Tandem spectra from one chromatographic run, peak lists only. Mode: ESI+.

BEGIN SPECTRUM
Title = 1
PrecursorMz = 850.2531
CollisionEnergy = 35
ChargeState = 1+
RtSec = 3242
815.6197 100;
354.9995 43;
814.2814 41;
281.1346 21;
356.0505 19;
324.9147 15;
341.1446 13;
444.9434 13;
428.8364 13;
267.2328 12;
370.7920 12;
502.8962 11;
445.6601 11;
282.0794 10;
564.1823 8;
576.3502 7;
504.0546 6;
553.5413 6;
790.9094 6;
429.8965 5;
518.8615 5;
296.9630 5;
593.8950 5;
578.5270 4;
834.3359 4;
806.0995 4;
577.2233 4;
265.0310 4;
358.6972 3;
285.1373 3;
585.4312 3;
342.0494 3;
333.1441 2;
495.2293 2;
816.5942 2
END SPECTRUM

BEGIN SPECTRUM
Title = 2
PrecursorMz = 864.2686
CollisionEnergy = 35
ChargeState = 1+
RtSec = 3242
355.0375 100;
370.9283 54;
281.1585 43;
444.7512 39;
267.0052 32;
429.0564 23;
341.0143 20;
325.0949 20;
502.9108 17;
814.7643 11;
813.9459 10;
249.0359 8;
251.0450 7;
518.6182 6;
265.1020 6;
296.9341 5;
358.3326 5;
327.2038 4;
414.9641 4
END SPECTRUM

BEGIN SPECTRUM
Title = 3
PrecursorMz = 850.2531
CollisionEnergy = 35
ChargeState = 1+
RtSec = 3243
816.5436 100;
355.1200 63;
815.4573 62;
355.9362 25;
429.3011 21;
370.8902 14;
282.3506 13;
326.7365 12;
281.2805 12;
445.4383 11;
297.1154 11;
371.9456 10;
373.2304 10;
357.1501 8;
503.5903 8;
325.0937 7;
833.7729 7;
504.4457 7;
799.6140 7;
283.0620 6;
806.1250 6;
794.3506 6;
763.4698 5;
821.5792 5;
267.2098 5;
502.8142 5;
341.2743 5;
324.3765 4;
359.2706 4;
512.4569 4;
518.4512 4;
446.0786 4;
491.0317 4;
814.3332 4;
446.8057 4;
753.2407 3
END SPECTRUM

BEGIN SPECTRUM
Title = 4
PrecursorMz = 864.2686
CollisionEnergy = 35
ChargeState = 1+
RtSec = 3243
354.9727 100;
281.1673 50;
370.9092 38;
444.8881 37;
356.0137 32;
428.9682 31;
341.0073 28;
267.0072 22;
502.8941 18;
814.1885 14;
430.0500 13;
815.2781 12;
371.8293 11;
445.9228 11;
282.1921 8;
250.9579 8;
342.0982 7;
327.1555 7;
297.0201 6;
325.0690 6;
518.9956 5;
249.0564 5;
576.1901 4;
265.1377 4;
503.9634 4;
267.9249 4;
326.1391 4;
285.0449 4;
520.0016 3;
518.3610 3;
415.0894 3;
269.2420 2
END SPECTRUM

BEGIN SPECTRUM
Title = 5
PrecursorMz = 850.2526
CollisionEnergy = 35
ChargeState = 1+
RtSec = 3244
355.0283 100;
814.4991 58;
281.0514 29;
502.8102 27;
445.0491 25;
428.9078 24;
370.9949 24;
267.1519 18;
341.0844 18;
576.7158 11;
813.7136 9;
325.0562 8;
518.9227 7;
251.0306 6;
575.9738 6;
296.9357 4;
592.4539 3;
265.1534 3;
815.4903 3;
248.9599 2;
415.1003 2;
444.3793 2
END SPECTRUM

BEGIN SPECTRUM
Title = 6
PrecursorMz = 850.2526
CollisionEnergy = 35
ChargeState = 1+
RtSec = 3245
815.5596 100;
355.0330 94;
814.3269 77;
371.1821 35;
281.0035 30;
356.1080 26;
428.8966 25;
267.1033 19;
372.1564 13;
325.3149 13;
445.1121 13;
430.0756 12;
504.1616 12;
341.1490 12;
576.6791 10;
502.7569 9;
799.6454 8;
266.1107 7;
666.9255 6;
282.2364 6;
503.3860 6;
415.7637 6;
444.4318 5;
577.9715 4;
387.0871 4;
267.9019 3;
832.9044 3;
326.1897 3;
446.2272 3;
724.2658 3;
677.2443 3;
297.0070 3;
299.0105 3;
802.0828 2;
738.4274 2;
294.8552 2
END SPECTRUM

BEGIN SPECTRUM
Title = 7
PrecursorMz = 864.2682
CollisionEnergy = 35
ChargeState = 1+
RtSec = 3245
355.1279 100;
370.8788 52;
281.1278 50;
428.9433 38;
267.1147 33;
444.8717 30;
341.0854 26;
814.5568 21;
325.0681 14;
502.9904 11;
518.8263 9;
251.0601 8;
265.1931 7;
296.8690 6;
414.9211 5;
249.0172 5;
326.9659 3;
339.2641 2;
298.9273 2;
846.6647 2
END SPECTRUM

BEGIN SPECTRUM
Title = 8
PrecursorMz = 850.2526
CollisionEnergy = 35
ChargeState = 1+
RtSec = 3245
815.5202 100;
816.5347 74;
354.9500 41;
356.0792 24;
281.1238 22;
357.0776 20;
446.9019 12;
576.6635 11;
444.9182 11;
341.0804 10;
445.6970 7;
372.1070 7;
429.9846 6;
267.1615 6;
325.3006 6;
350.1909 6;
268.2527 5;
791.5685 5;
370.8623 5;
431.0219 5;
751.6099 4;
503.9454 4;
578.3598 4;
283.2203 4;
415.7124 4;
502.7549 3;
760.2278 3;
518.6564 3;
250.8998 3;
326.2154 3;
520.8477 3;
505.0298 3;
297.0287 3;
715.6512 2;
493.0370 2;
463.9185 2
END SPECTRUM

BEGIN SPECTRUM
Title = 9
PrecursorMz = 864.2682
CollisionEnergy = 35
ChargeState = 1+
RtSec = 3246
355.0669 100;
281.0508 41;
370.8885 31;
444.8620 30;
341.0812 26;
267.0918 25;
428.9741 25;
502.9636 21;
356.1517 20;
325.1210 10;
814.1220 9;
430.1821 8;
282.1656 8;
265.1739 8;
371.9059 7;
814.9408 7;
518.6795 7;
251.0876 6;
576.7972 6;
815.7303 5;
297.0471 5;
268.0244 5;
445.9850 5;
358.8729 4;
342.0485 4;
504.1196 4;
298.1183 3;
284.9279 3;
249.1440 3;
298.9343 2
END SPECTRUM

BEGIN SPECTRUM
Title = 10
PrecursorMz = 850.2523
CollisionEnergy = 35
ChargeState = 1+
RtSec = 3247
355.0610 100;
814.4655 62;
281.0427 28;
428.9627 28;
370.9086 27;
502.8592 27;
444.9944 26;
267.0747 18;
341.0370 14;
576.6472 13;
518.6779 6;
325.1143 6;
813.4671 6;
251.0270 6;
265.0940 5;
815.4515 5;
296.9182 4;
592.5289 4;
249.0431 4;
575.6579 2;
798.3959 2
END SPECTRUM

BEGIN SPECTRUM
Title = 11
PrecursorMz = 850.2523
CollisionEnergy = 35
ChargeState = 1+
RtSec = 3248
815.4730 100;
355.0259 73;
814.4079 57;
356.0811 46;
428.9357 39;
281.2693 20;
502.8041 18;
371.0079 16;
267.1382 14;
371.9321 13;
503.8945 10;
576.2252 10;
341.2238 9;
445.0267 6;
832.6071 6;
416.1540 6;
324.8453 5;
251.1612 5;
833.6178 4;
251.8168 4;
446.0780 4;
268.1451 4;
692.5983 3;
799.9708 3;
282.2668 3;
664.5533 3;
779.4371 3;
388.2828 3;
519.7999 3;
577.4578 3;
249.1520 2;
327.9301 2;
579.5382 2;
489.2986 2;
591.0756 2
END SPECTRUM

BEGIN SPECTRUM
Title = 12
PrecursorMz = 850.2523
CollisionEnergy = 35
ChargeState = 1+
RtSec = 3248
816.1684 100;
815.2401 65;
355.0587 31;
370.9608 30;
356.0237 21;
281.1385 20;
357.1600 15;
504.0306 13;
445.0488 13;
371.9279 12;
283.2263 11;
577.9561 10;
816.8995 10;
430.0335 10;
281.9565 7;
429.0999 7;
445.8932 6;
251.0467 6;
267.1024 6;
447.2005 6;
594.9714 5;
784.1602 5;
674.3980 4;
343.2854 4;
372.9643 4;
575.4069 4;
504.8356 4;
269.9905 3;
287.1479 3;
518.9716 3;
593.2595 3;
592.5460 3;
285.1614 2;
533.4197 2;
267.8901 2;
691.0027 2
END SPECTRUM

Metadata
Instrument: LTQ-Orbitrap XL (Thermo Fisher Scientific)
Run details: a blank or control run
Data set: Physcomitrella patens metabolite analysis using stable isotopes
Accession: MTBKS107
